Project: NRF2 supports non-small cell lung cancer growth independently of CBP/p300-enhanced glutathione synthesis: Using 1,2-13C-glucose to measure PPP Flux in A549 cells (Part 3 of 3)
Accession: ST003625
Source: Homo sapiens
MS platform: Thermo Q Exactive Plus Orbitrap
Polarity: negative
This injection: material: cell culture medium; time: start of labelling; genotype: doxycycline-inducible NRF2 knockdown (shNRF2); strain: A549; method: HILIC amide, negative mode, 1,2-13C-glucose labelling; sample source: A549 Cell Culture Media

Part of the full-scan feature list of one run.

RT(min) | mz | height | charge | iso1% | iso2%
2.06 | 213.879 | 2.2e5 | - | - | -
2.07 | 255.822 | 1.5e5 | - | - | -
2.07 | 121.943 | 1.4e5 | - | - | -
2.07 | 177.902 | 9.1e4 | - | - | -
2.07 | 304.979 | 8.3e4 | - | - | -
2.07 | 236.953 | 1.1e6 | - | - | -
2.07 | 134.046 | 8.8e5 | - | - | -
2.07 | 310.036 | 6.1e5 | 1 | 20 | -
2.07 | 192.911 | 5.7e5 | - | - | -
2.07 | 196.903 | 4.0e5 | - | - | -
2.07 | 217.020 | 2.6e5 | - | - | -
2.07 | 237.952 | 2.2e5 | - | - | -
2.07 | 96.968 | 1.7e5 | - | - | -
2.07 | 257.819 | 1.6e5 | - | - | -
2.07 | 340.927 | 1.5e5 | - | - | -
2.07 | 302.091 | 1.2e5 | - | - | -
2.07 | 125.899 | 1.1e5 | - | - | -
2.07 | 176.038 | 9.8e4 | - | - | -
2.07 | 144.040 | 8.8e4 | - | - | -
2.08 | 209.948 | 1.3e6 | 1 | 19 | 15
2.08 | 231.027 | 7.0e5 | 1 | 10 | 27
2.08 | 119.946 | 5.8e5 | - | - | -
2.08 | 213.017 | 5.1e5 | - | - | -
2.08 | 431.229 | 3.1e5 | 1 | 23 | -
2.08 | 301.052 | 2.7e5 | - | - | -
2.08 | 327.067 | 2.1e5 | - | - | -
2.08 | 304.014 | 2.0e5 | - | - | -
2.08 | 243.046 | 1.9e5 | - | - | -
2.08 | 168.835 | 1.6e5 | - | - | -
2.08 | 273.057 | 1.5e5 | - | - | -
2.08 | 187.047 | 1.4e5 | - | - | -
2.08 | 168.066 | 1.2e5 | - | - | -
2.08 | 122.975 | 1.0e5 | - | - | -
2.08 | 176.894 | 9.2e4 | - | - | -
2.08 | 275.982 | 9.2e4 | - | - | -
2.08 | 277.096 | 8.5e4 | - | - | -
2.08 | 186.076 | 8.1e4 | - | - | -
2.08 | 128.045 | 8.0e4 | - | - | -
2.08 | 155.910 | 1.3e6 | 1 | 14 | -
2.08 | 173.003 | 9.7e5 | - | - | -
2.08 | 130.991 | 9.5e5 | - | - | -
2.08 | 276.978 | 3.4e5 | 1 | 22 | -
2.08 | 116.971 | 2.9e5 | - | - | -
2.08 | 300.067 | 2.9e5 | - | - | -
2.08 | 216.853 | 2.5e5 | - | - | -
2.08 | 277.033 | 1.7e5 | - | - | -
2.08 | 400.101 | 1.6e5 | - | - | -
2.08 | 243.027 | 1.5e5 | - | - | -
2.08 | 172.829 | 1.4e5 | - | - | -
2.08 | 328.062 | 1.1e5 | - | - | -
2.08 | 315.067 | 1.1e5 | - | - | -
2.08 | 262.784 | 1.0e5 | - | - | -
2.08 | 315.894 | 9.4e4 | - | - | -
2.08 | 268.801 | 8.8e4 | - | - | -
2.08 | 399.107 | 8.8e4 | - | - | -
2.08 | 210.842 | 8.5e4 | - | - | -
2.08 | 375.099 | 8.4e4 | - | - | -
2.09 | 238.913 | 5.4e5 | - | - | -
2.09 | 174.963 | 4.4e5 | - | - | -
2.09 | 371.105 | 3.9e5 | - | - | -
2.09 | 124.990 | 3.2e5 | - | - | -
2.09 | 159.905 | 2.5e5 | - | - | -
2.09 | 170.832 | 2.2e5 | - | - | -
2.09 | 237.916 | 1.6e5 | - | - | -
2.09 | 164.839 | 1.4e5 | - | - | -
2.09 | 152.886 | 1.3e5 | - | - | -
2.09 | 154.868 | 1.2e5 | - | - | -
2.09 | 127.025 | 9.7e4 | - | - | -
2.09 | 95.980 | 9.7e4 | - | - | -
2.09 | 249.005 | 9.6e4 | - | - | -
2.09 | 166.835 | 8.7e4 | - | - | -
2.09 | 317.890 | 8.2e4 | - | - | -
2.09 | 169.833 | 1.2e6 | - | - | -
2.09 | 167.836 | 1.2e6 | - | - | -
2.09 | 160.935 | 1.1e6 | - | - | -
2.09 | 137.035 | 6.6e5 | - | - | -
2.09 | 198.954 | 4.7e5 | - | - | -
2.09 | 103.972 | 4.6e5 | - | - | -
2.09 | 99.924 | 2.4e5 | - | - | -
2.09 | 321.023 | 2.3e5 | - | - | -
2.09 | 162.842 | 2.0e5 | - | - | -
2.09 | 204.825 | 1.8e5 | - | - | -
2.09 | 150.886 | 1.6e5 | - | - | -
2.09 | 136.885 | 1.6e5 | - | - | -
2.09 | 161.935 | 1.5e5 | - | - | -
2.09 | 469.141 | 1.3e5 | - | - | -
2.09 | 442.142 | 1.1e5 | - | - | -
2.09 | 245.043 | 9.7e4 | - | - | -
2.09 | 562.874 | 9.3e4 | - | - | -
2.09 | 302.064 | 9.2e4 | - | - | -
2.09 | 278.758 | 9.2e4 | - | - | -
2.09 | 284.775 | 9.1e4 | - | - | -
2.09 | 357.078 | 8.3e4 | - | - | -
2.09 | 242.176 | 7.9e4 | - | - | -
2.10 | 130.956 | 1.0e6 | - | - | -
2.10 | 132.867 | 8.6e5 | - | - | -
2.10 | 130.888 | 7.8e5 | - | - | -
2.10 | 138.889 | 6.6e5 | - | - | -
2.10 | 249.100 | 5.2e5 | - | - | -
2.10 | 150.889 | 4.4e5 | - | - | -
2.10 | 241.030 | 2.3e5 | - | - | -
2.10 | 136.942 | 1.9e5 | - | - | -
2.10 | 560.876 | 1.8e5 | - | - | -
2.10 | 373.102 | 1.7e5 | - | - | -
2.10 | 166.983 | 1.2e5 | - | - | -
2.10 | 173.967 | 1.1e5 | - | - | -
2.10 | 239.913 | 1.1e5 | - | - | -
2.10 | 339.200 | 9.8e4 | - | - | -
2.10 | 206.822 | 9.1e4 | - | - | -
2.10 | 298.052 | 7.9e4 | - | - | -
2.10 | 303.067 | 7.9e4 | - | - | -
2.10 | 348.899 | 3.5e5 | - | - | -
2.10 | 220.970 | 3.3e5 | - | - | -
2.10 | 192.958 | 3.0e5 | - | - | -
2.10 | 222.968 | 2.3e5 | - | - | -
2.10 | 118.899 | 1.9e5 | - | - | -
2.10 | 105.969 | 1.8e5 | - | - | -
2.10 | 129.892 | 1.1e5 | - | - | -
2.10 | 197.957 | 1.1e5 | - | - | -
2.10 | 350.867 | 1.0e5 | - | - | -
2.10 | 120.896 | 9.9e4 | - | - | -
2.10 | 314.995 | 9.9e4 | - | - | -
2.10 | 161.841 | 9.8e4 | - | - | -
2.10 | 295.085 | 9.4e4 | - | - | -
2.10 | 367.873 | 3.1e5 | - | - | -
2.10 | 297.153 | 1.6e5 | - | - | -
2.10 | 202.828 | 1.3e5 | - | - | -
2.11 | 76.953 | 3.0e5 | - | - | -
2.11 | 118.968 | 1.3e5 | - | - | -
2.11 | 125.899 | 1.2e5 | - | - | -
2.11 | 369.870 | 1.1e5 | - | - | -
2.11 | 156.865 | 8.2e4 | - | - | -
2.11 | 248.846 | 5.0e5 | - | - | -
2.11 | 131.889 | 1.1e5 | - | - | -
2.12 | 168.913 | 2.0e5 | - | - | -
2.12 | 290.906 | 8.5e4 | - | - | -
2.12 | 177.902 | 7.9e4 | - | - | -
2.12 | 96.921 | 5.3e5 | - | - | -
2.12 | 148.863 | 5.3e5 | - | - | -
2.12 | 70.945 | 1.7e5 | - | - | -
2.12 | 233.924 | 1.2e5 | - | - | -
2.12 | 274.881 | 9.1e4 | - | - | -
2.13 | 176.843 | 1.0e6 | - | - | -
2.13 | 272.883 | 8.2e5 | - | - | -
2.13 | 232.924 | 6.7e5 | - | - | -
2.13 | 110.898 | 4.2e5 | - | - | -
2.13 | 336.899 | 2.2e5 | - | - | -
2.13 | 125.899 | 1.7e5 | - | - | -
2.13 | 180.839 | 6.2e5 | - | - | -
2.13 | 348.869 | 4.8e5 | - | - | -
2.13 | 132.885 | 3.3e5 | - | - | -
2.13 | 236.929 | 1.5e5 | - | - | -
2.13 | 182.836 | 1.2e5 | - | - | -
2.13 | 234.931 | 1.0e5 | - | - | -
2.13 | 234.921 | 9.8e4 | - | - | -
2.13 | 199.953 | 8.3e4 | - | - | -
2.13 | 212.935 | 8.0e4 | - | - | -
2.13 | 199.804 | 7.9e4 | - | - | -
2.14 | 209.934 | 9.9e5 | 1 | 11 | -
2.14 | 153.868 | 8.7e5 | - | - | -
2.14 | 178.843 | 8.7e5 | - | - | -
2.14 | 108.901 | 6.1e5 | - | - | -
2.14 | 136.898 | 3.5e5 | - | - | -
2.14 | 212.928 | 3.2e5 | - | - | -
2.14 | 99.924 | 2.1e5 | - | - | -
2.14 | 276.931 | 1.8e5 | - | - | -
2.14 | 270.898 | 9.7e4 | - | - | -
2.14 | 116.929 | 8.8e4 | - | - | -
2.14 | 215.876 | 8.4e4 | - | - | -
2.14 | 346.872 | 6.9e5 | - | - | -
2.14 | 288.909 | 6.6e5 | - | - | -
2.14 | 155.865 | 5.8e5 | - | - | -
2.14 | 159.938 | 3.9e5 | - | - | -
2.14 | 471.943 | 3.2e5 | - | - | -
2.14 | 287.911 | 2.7e5 | - | - | -
2.14 | 329.923 | 1.9e5 | - | - | -
2.14 | 311.912 | 1.6e5 | - | - | -
2.14 | 289.908 | 1.3e5 | - | - | -
2.14 | 136.885 | 1.2e5 | - | - | -
2.14 | 174.839 | 8.7e4 | - | - | -
2.14 | 258.921 | 2.5e5 | - | - | -
2.14 | 313.908 | 1.9e5 | - | - | -
2.14 | 252.978 | 1.8e5 | - | - | -
2.14 | 156.944 | 1.4e5 | - | - | -
2.14 | 72.942 | 1.3e5 | - | - | -
2.14 | 250.945 | 1.3e5 | - | - | -
2.15 | 330.919 | 6.6e5 | 1 | 27 | 50
2.15 | 100.932 | 5.9e5 | - | - | -
2.15 | 312.908 | 4.8e5 | - | - | -
2.15 | 257.939 | 3.0e5 | - | - | -
2.15 | 314.905 | 2.3e5 | - | - | -
2.15 | 268.901 | 2.3e5 | - | - | -
2.15 | 136.862 | 2.0e5 | - | - | -
2.15 | 251.945 | 1.0e5 | - | - | -
2.15 | 172.842 | 1.0e5 | - | - | -
2.15 | 250.981 | 4.4e5 | - | - | -
2.15 | 178.839 | 4.3e5 | - | - | -
2.15 | 170.910 | 1.8e5 | - | - | -
2.15 | 154.946 | 1.4e5 | - | - | -
2.15 | 300.968 | 1.1e5 | - | - | -
2.15 | 257.925 | 1.1e5 | - | - | -
2.15 | 236.916 | 8.7e4 | - | - | -
2.15 | 222.900 | 8.2e4 | - | - | -
2.15 | 190.970 | 8.2e4 | - | - | -
2.16 | 211.931 | 3.9e5 | - | - | -
2.16 | 174.933 | 8.6e4 | - | - | -
2.16 | 292.892 | 8.1e4 | - | - | -
2.16 | 386.945 | 7.9e4 | - | - | -
2.16 | 172.957 | 5.3e5 | - | - | -
2.16 | 235.953 | 2.8e5 | - | - | -
2.16 | 364.889 | 2.2e5 | - | - | -
2.16 | 160.841 | 1.6e5 | - | - | -
2.16 | 162.838 | 1.2e5 | - | - | -
2.16 | 194.955 | 9.6e4 | - | - | -
2.17 | 123.901 | 4.7e5 | - | - | -
2.17 | 78.950 | 2.0e5 | - | - | -
2.17 | 125.899 | 2.0e5 | - | - | -
2.17 | 137.939 | 1.8e5 | - | - | -
2.17 | 273.883 | 1.7e5 | - | - | -
2.17 | 152.883 | 1.5e5 | - | - | -
2.17 | 366.886 | 9.4e4 | - | - | -
2.17 | 259.936 | 1.2e5 | - | - | -
2.17 | 111.030 | 8.8e4 | - | - | -
2.18 | 134.843 | 5.1e5 | - | - | -
2.18 | 134.864 | 5.0e5 | - | - | -
2.18 | 134.899 | 4.4e5 | - | - | -
2.18 | 116.971 | 3.2e5 | - | - | -
2.18 | 156.042 | 1.9e5 | - | - | -
2.18 | 136.839 | 1.7e5 | - | - | -
2.18 | 95.980 | 1.4e5 | - | - | -
2.18 | 107.035 | 8.2e4 | - | - | -
2.18 | 128.891 | 6.6e5 | - | - | -
2.18 | 103.972 | 4.3e5 | - | - | -
2.18 | 134.901 | 2.3e5 | - | - | -
2.18 | 237.916 | 1.9e5 | - | - | -
2.18 | 197.807 | 1.9e5 | - | - | -
2.18 | 280.938 | 1.6e5 | - | - | -
2.18 | 134.884 | 1.2e5 | - | - | -
2.18 | 171.888 | 1.0e5 | - | - | -
2.18 | 159.844 | 9.2e4 | - | - | -
2.19 | 171.831 | 7.1e5 | - | - | -
2.19 | 238.913 | 5.5e5 | - | - | -
2.19 | 134.944 | 5.5e5 | - | - | -
2.19 | 249.099 | 4.9e5 | - | - | -
2.19 | 252.941 | 4.9e5 | - | - | -
2.19 | 134.889 | 4.2e5 | - | - | -
2.19 | 136.942 | 1.9e5 | - | - | -
2.19 | 136.885 | 1.8e5 | - | - | -
2.19 | 176.961 | 1.6e5 | - | - | -
2.19 | 314.084 | 1.4e5 | - | - | -
2.19 | 248.994 | 1.3e5 | - | - | -
2.19 | 328.062 | 1.0e5 | - | - | -
2.19 | 187.060 | 1.0e5 | - | - | -
2.19 | 239.912 | 9.5e4 | - | - | -
2.19 | 346.117 | 9.3e4 | - | - | -
2.19 | 264.781 | 8.7e4 | - | - | -
2.19 | 284.775 | 8.3e4 | - | - | -
2.19 | 143.020 | 8.3e4 | - | - | -
2.19 | 248.948 | 7.9e4 | - | - | -
2.19 | 155.910 | 1.2e6 | - | - | -
2.19 | 398.104 | 3.9e5 | - | - | -
2.19 | 216.853 | 2.6e5 | - | - | -
2.19 | 342.078 | 2.1e5 | - | - | -
2.19 | 112.014 | 2.0e5 | - | - | -
2.19 | 173.828 | 2.0e5 | - | - | -
2.19 | 254.938 | 1.9e5 | - | - | -
2.19 | 161.935 | 1.6e5 | - | - | -
2.19 | 134.902 | 1.2e5 | - | - | -
2.19 | 187.097 | 1.0e5 | - | - | -
2.19 | 277.096 | 9.8e4 | - | - | -
2.19 | 357.078 | 8.9e4 | - | - | -
2.19 | 157.907 | 9.1e5 | - | - | -
2.19 | 130.991 | 8.3e5 | - | - | -
2.19 | 305.010 | 6.7e5 | 1 | 13 | -
2.19 | 310.036 | 6.6e5 | 1 | 19 | -
2.19 | 275.036 | 4.9e5 | - | - | -
2.19 | 150.889 | 4.3e5 | - | - | -
2.19 | 276.978 | 4.0e5 | - | - | -
2.19 | 181.061 | 2.2e5 | - | - | -
2.19 | 217.020 | 1.9e5 | - | - | -
2.19 | 126.904 | 1.9e5 | - | - | -
2.19 | 298.052 | 1.3e5 | - | - | -
2.19 | 323.020 | 1.1e5 | - | - | -
2.19 | 242.176 | 1.1e5 | - | - | -
2.19 | 275.982 | 9.2e4 | - | - | -
2.19 | 315.894 | 9.1e4 | - | - | -
2.20 | 209.948 | 1.2e6 | 1 | 16 | 12
2.20 | 215.023 | 6.6e5 | - | - | -
2.20 | 119.946 | 5.2e5 | - | - | -
2.20 | 175.000 | 4.5e5 | - | - | -
2.20 | 271.041 | 3.1e5 | - | - | -
2.20 | 159.905 | 2.9e5 | - | - | -
2.20 | 217.011 | 2.2e5 | - | - | -
2.20 | 121.943 | 2.0e5 | - | - | -
2.20 | 187.046 | 1.7e5 | - | - | -
2.20 | 278.975 | 1.6e5 | - | - | -
2.20 | 362.980 | 1.6e5 | - | - | -
2.20 | 293.176 | 1.5e5 | - | - | -
2.20 | 340.927 | 1.3e5 | - | - | -
2.20 | 262.784 | 1.2e5 | - | - | -
2.20 | 242.104 | 1.1e5 | - | - | -
2.20 | 273.038 | 1.0e5 | - | - | -
2.20 | 245.034 | 9.8e4 | - | - | -
2.20 | 186.924 | 8.8e4 | - | - | -
2.20 | 127.896 | 8.7e4 | - | - | -
2.20 | 268.094 | 8.5e4 | - | - | -
2.20 | 268.801 | 8.4e4 | - | - | -
2.20 | 315.068 | 7.9e4 | - | - | -
2.20 | 192.911 | 6.2e5 | - | - | -
2.20 | 248.846 | 5.0e5 | - | - | -
2.20 | 190.036 | 3.0e5 | - | - | -
2.20 | 316.890 | 2.8e5 | - | - | -
2.20 | 255.822 | 1.9e5 | - | - | -
2.20 | 401.078 | 1.2e5 | - | - | -
2.20 | 375.099 | 1.1e5 | - | - | -
2.20 | 144.040 | 1.0e5 | - | - | -
2.20 | 170.023 | 1.0e5 | - | - | -
2.20 | 277.007 | 1.0e5 | - | - | -
2.20 | 119.975 | 8.5e4 | - | - | -
2.20 | 176.894 | 8.5e4 | - | - | -
2.21 | 196.903 | 4.9e5 | - | - | -
2.21 | 116.933 | 2.2e5 | - | - | -
2.21 | 237.952 | 2.0e5 | - | - | -
2.21 | 329.153 | 9.8e4 | - | - | -
2.21 | 173.885 | 9.4e4 | - | - | -
2.21 | 215.877 | 7.9e4 | - | - | -
2.21 | 134.945 | 2.0e5 | - | - | -
2.21 | 257.819 | 1.5e5 | - | - | -
2.21 | 208.072 | 1.0e5 | - | - | -
2.22 | 117.927 | 1.2e6 | - | - | -
2.22 | 213.879 | 2.7e5 | - | - | -
2.22 | 129.018 | 1.2e5 | - | - | -
2.22 | 169.874 | 1.1e5 | - | - | -
2.22 | 317.890 | 8.9e4 | - | - | -
2.22 | 171.873 | 1.5e5 | - | - | -
2.22 | 101.034 | 1.2e5 | - | - | -
2.22 | 266.078 | 8.4e4 | - | - | -
2.22 | 167.877 | 4.0e5 | - | - | -
2.22 | 294.982 | 9.0e4 | - | - | -
2.22 | 323.961 | 8.0e4 | - | - | -
2.23 | 249.100 | 5.0e5 | - | - | -
2.23 | 161.913 | 3.9e5 | - | - | -
2.23 | 248.998 | 1.0e5 | - | - | -
2.23 | 116.922 | 9.2e4 | - | - | -
2.23 | 127.000 | 8.0e5 | - | - | -
2.23 | 116.933 | 2.2e5 | - | - | -
2.23 | 134.864 | 1.5e5 | - | - | -
2.23 | 248.952 | 1.2e5 | - | - | -
2.24 | 169.877 | 3.4e5 | - | - | -
2.25 | 127.000 | 9.0e5 | - | - | -
2.25 | 116.923 | 1.0e5 | - | - | -
2.25 | 346.260 | 8.9e4 | - | - | -
2.25 | 337.906 | 4.5e5 | - | - | -
2.25 | 140.985 | 3.8e5 | - | - | -
2.25 | 116.886 | 1.2e5 | - | - | -
2.25 | 390.847 | 1.2e5 | - | - | -
2.25 | 253.217 | 8.9e4 | - | - | -
2.25 | 158.988 | 8.3e4 | - | - | -
2.26 | 116.930 | 2.4e5 | - | - | -
2.26 | 129.990 | 1.1e5 | - | - | -
2.26 | 116.971 | 1.3e5 | - | - | -
2.26 | 223.020 | 1.2e5 | - | - | -
2.27 | 253.075 | 1.1e5 | - | - | -
2.27 | 116.933 | 2.4e5 | - | - | -
2.28 | 237.952 | 8.2e4 | - | - | -
2.28 | 243.160 | 1.1e5 | - | - | -
2.29 | 116.887 | 1.0e5 | - | - | -
2.29 | 281.983 | 8.3e4 | - | - | -
2.29 | 61.972 | 8.4e4 | - | - | -
2.30 | 248.952 | 1.2e5 | - | - | -
2.30 | 116.923 | 9.9e4 | - | - | -
2.30 | 112.984 | 5.6e5 | - | - | -
2.30 | 249.100 | 4.6e5 | - | - | -
2.30 | 383.881 | 2.9e5 | - | - | -
2.30 | 116.968 | 1.2e5 | - | - | -
2.30 | 306.058 | 8.6e4 | - | - | -
2.30 | 298.060 | 8.1e4 | - | - | -
2.31 | 339.904 | 2.0e5 | - | - | -
2.31 | 142.974 | 1.4e5 | - | - | -
2.31 | 279.039 | 8.0e4 | - | - | -
2.33 | 99.924 | 1.7e5 | - | - | -
2.33 | 127.000 | 8.5e5 | - | - | -
2.34 | 248.846 | 4.6e5 | - | - | -
2.34 | 381.882 | 3.4e5 | - | - | -
2.34 | 115.920 | 1.9e5 | - | - | -
2.34 | 201.905 | 8.2e4 | - | - | -
2.34 | 116.930 | 2.4e5 | - | - | -
2.34 | 392.847 | 1.4e5 | - | - | -
2.34 | 351.221 | 1.2e5 | - | - | -
2.34 | 116.970 | 1.1e5 | - | - | -
2.35 | 119.016 | 1.2e6 | - | - | -
2.35 | 135.970 | 8.8e5 | - | - | -
2.35 | 85.003 | 1.2e5 | - | - | -
2.36 | 249.100 | 4.2e5 | - | - | -
2.36 | 116.970 | 1.1e5 | - | - | -
2.36 | 141.091 | 8.2e4 | - | - | -
2.36 | 112.050 | 3.3e5 | - | - | -
2.36 | 116.923 | 9.3e4 | - | - | -
2.36 | 200.999 | 8.3e4 | - | - | -
2.37 | 129.091 | 3.4e5 | - | - | -
